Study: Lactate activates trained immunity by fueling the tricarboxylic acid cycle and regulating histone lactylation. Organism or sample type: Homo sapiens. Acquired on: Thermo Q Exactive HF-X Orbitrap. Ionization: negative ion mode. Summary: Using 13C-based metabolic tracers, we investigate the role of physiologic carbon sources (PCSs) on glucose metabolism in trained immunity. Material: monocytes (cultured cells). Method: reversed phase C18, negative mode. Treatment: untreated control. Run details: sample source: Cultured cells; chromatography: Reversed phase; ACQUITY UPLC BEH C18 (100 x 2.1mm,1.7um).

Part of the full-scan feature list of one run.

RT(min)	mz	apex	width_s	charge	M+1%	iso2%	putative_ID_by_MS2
10.37	495.3095	5.0e4	5	-	-	-
10.37	536.5053	4.5e4	10	1	34	-
10.37	435.2892	3.9e4	12	-	-	-	C22H44O6P-
10.37	421.2810	3.8e4	5	-	-	-
10.37	618.3821	2.5e4	14	-	-	-
10.37	499.3651	2.0e4	6	-	-	-
10.40	572.4836	3.9e5	10	1	37	28
10.40	596.3589	3.5e5	5	1	31	5
10.40	421.2736	1.6e5	4	-	-	-
10.40	399.2526	1.1e5	4	1	21	-
10.40	546.3206	8.9e4	5	-	-	-
10.40	536.3363	7.2e4	5	-	-	-
10.40	576.3327	4.2e4	5	1	33	-
10.41	548.2977	3.8e5	5	1	24	4
10.41	594.3798	9.0e4	6	1	33	-
10.41	491.3146	6.9e4	7	1	17	-
10.41	599.5020	6.9e4	5	1	37	8
10.41	610.3760	5.0e4	4	1	34	47
10.41	616.2876	4.3e4	6	-	-	-
10.41	538.3523	2.1e4	10	1	46	-
10.43	480.3102	3.1e7	4	1	26	4
10.43	524.3362	8.9e4	4	-	-	-
10.43	477.4186	3.0e4	4	-	-	-
10.43	479.5940	2.3e4	3	-	-	-
10.45	564.6416	4.2e4	2	-	-	-
10.45	562.1820	3.8e4	3	1	23	-
10.45	572.1228	3.4e4	2	-	-	-
10.46	568.3636	2.9e7	4	1	31	6	LPC 18:0, C26H54NO7P [M+HCOO]-
10.46	508.3418	1.2e6	3	1	26	4	C25H51NO7P-
10.46	636.3524	2.3e5	4	1	29	6	C28H56NNaO11P-
10.46	569.3403	6.5e4	4	-	-	-
10.46	558.3371	3.2e4	4	1	33	-
10.47	494.3260	1.3e5	4	1	29	5
10.47	590.3469	4.1e4	4	1	32	-
10.48	435.2891	1.3e5	3	1	21	3	C22H44O6P-
10.50	606.3430	4.2e4	4	1	34	-
10.50	638.3712	3.1e4	4	1	42	-
10.50	592.3634	6.1e4	3	1	36	-
10.51	506.3261	4.0e5	4	1	28	-
10.52	606.3791	2.4e4	4	1	34	-
10.54	639.5422	6.5e4	4	1	40	8
10.54	418.3005	3.5e4	3	1	26	-
10.55	594.3796	2.0e5	4	1	32	5	LPC 20:1, C28H56NO7P [M+HCOO]-
10.56	580.3639	4.9e4	4	1	33	4
10.56	508.2824	2.6e4	4	-	-	-
10.59	449.3046	9.2e4	3	1	23	-
10.60	494.3259	5.6e4	4	1	27	-
10.63	630.3811	7.0e4	4	1	34	-
10.63	632.3973	2.9e4	4	1	46	8
10.65	464.3153	3.8e6	4	1	26	4	C23H47NO6P-
10.70	494.3260	2.6e5	4	1	24	4	LPE 19:0, C24H50NO7P [M-H]-
10.70	552.3675	7.4e4	5	1	31	5
10.70	477.3441	3.1e4	4	1	29	-
10.72	443.2485	2.3e5	4	1	23	8
10.72	403.3074	1.7e5	4	1	27	3
10.73	490.3312	1.5e5	4	1	27	4
10.75	407.2964	1.3e5	4	1	35	5
10.76	582.3797	1.9e5	5	1	32	5	LPC 19:0, C27H56NO7P [M+HCOO]-
10.78	466.3311	2.9e4	4	1	26	-
10.84	432.3162	9.0e4	3	1	23	4
10.84	554.3849	3.0e4	5	-	-	-
10.84	403.3073	4.6e5	4	1	26	3
10.84	463.2898	3.1e4	3	1	30	5
10.84	642.3811	3.0e4	4	1	31	-
10.85	641.5759	2.1e5	3	1	40	9
10.85	485.2500	4.2e4	3	2	67	-
10.85	567.5378	3.7e4	4	1	40	8
10.85	462.3267	2.1e4	3	1	30	6
10.86	393.2787	7.7e5	4	1	24	37
10.86	629.5580	1.1e5	5	1	42	9
10.87	390.9076	3.1e4	19	-	-	-
10.87	592.4003	2.8e4	4	1	43	6
10.87	419.2398	2.6e4	4	1	23	-
10.87	470.1985	2.6e4	5	1	20	-
10.87	473.2535	2.1e4	5	1	25	41
10.88	481.3316	4.0e4	5	1	28	35
10.88	591.3623	3.4e4	3	1	34	32
10.94	461.2500	5.5e4	3	2	42	-
10.97	478.3312	3.8e4	4	1	24	-
10.97	598.4992	1.0e5	5	1	39	30
10.97	625.5194	2.6e4	7	1	37	-
10.99	485.2501	4.4e4	4	2	55	-
11.03	508.3416	3.3e4	4	1	28	5
11.05	610.5361	3.6e4	13	1	18	-
11.05	554.4813	2.7e4	8	1	40	-
11.07	608.5279	4.5e5	14	1	41	-	C37H70NO5-
11.09	596.3954	4.5e4	4	1	33	6
11.09	461.2502	1.3e5	4	2	49	-
11.14	485.2502	3.7e4	4	2	59	-
11.16	446.3319	3.7e4	4	1	27	4
11.25	533.2924	2.2e4	4	-	-	-
11.26	465.3053	5.3e5	4	1	30	5
11.26	472.3473	2.9e4	4	1	32	8
11.27	461.2503	1.9e5	5	2	53	-
11.34	492.3470	3.0e5	4	1	24	3
11.43	602.4295	2.0e4	5	1	40	9
11.45	564.3464	2.8e6	4	1	35	7
11.46	518.3624	1.2e5	4	1	27	4
11.47	534.4898	4.8e4	7	1	39	7
11.48	580.4964	1.0e6	7	1	39	7	C35H66NO5-
